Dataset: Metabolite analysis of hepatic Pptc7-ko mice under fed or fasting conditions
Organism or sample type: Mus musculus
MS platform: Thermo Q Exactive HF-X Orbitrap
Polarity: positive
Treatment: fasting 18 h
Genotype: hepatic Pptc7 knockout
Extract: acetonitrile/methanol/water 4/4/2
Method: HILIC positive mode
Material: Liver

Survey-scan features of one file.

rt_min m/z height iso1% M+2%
0.04 142.1227 5.0e5 - -
0.05 132.1020 3.5e5 - -
0.13 104.1074 9.9e5 - -
0.14 148.9934 2.3e6 - -
0.14 123.9409 2.0e6 - -
0.15 118.0865 7.8e5 - -
0.15 128.1071 5.3e5 - -
0.23 190.0199 2.3e5 - -
0.25 125.0711 6.1e5 - -
0.29 143.0815 2.9e5 - -
0.29 141.9128 2.8e5 - -
0.30 139.9147 1.7e6 - -
0.30 123.0555 9.4e5 - -
0.30 702.4127 5.3e5 - -
0.30 687.4422 4.3e5 - -
0.31 146.0188 1.7e6 - -
0.31 721.5068 9.5e5 - -
0.31 681.4835 8.3e5 - -
0.31 136.0483 3.9e5 - -
0.31 164.9673 3.5e5 - -
0.31 394.8473 2.3e5 - -
0.32 233.9709 3.4e5 - -
0.34 686.4389 1.9e6 - -
0.34 701.4094 1.3e6 - -
0.34 122.0966 4.9e5 - -
0.36 136.9402 6.6e5 - -
0.42 694.4956 7.1e5 48 -
0.43 475.2973 2.6e6 32 -
0.43 708.5117 1.2e6 52 -
0.45 872.7693 2.9e6 59 -
0.45 680.4801 2.5e6 - -
0.45 547.3995 2.2e6 - -
0.45 870.7542 1.7e6 68 -
0.45 898.7845 1.7e6 - -
0.45 896.7690 1.6e6 65 -
0.45 934.6403 1.6e6 - -
0.45 894.7540 1.3e6 - -
0.45 920.7692 1.2e6 - -
0.45 900.7991 8.7e5 55 -
0.45 844.7388 8.1e5 - -
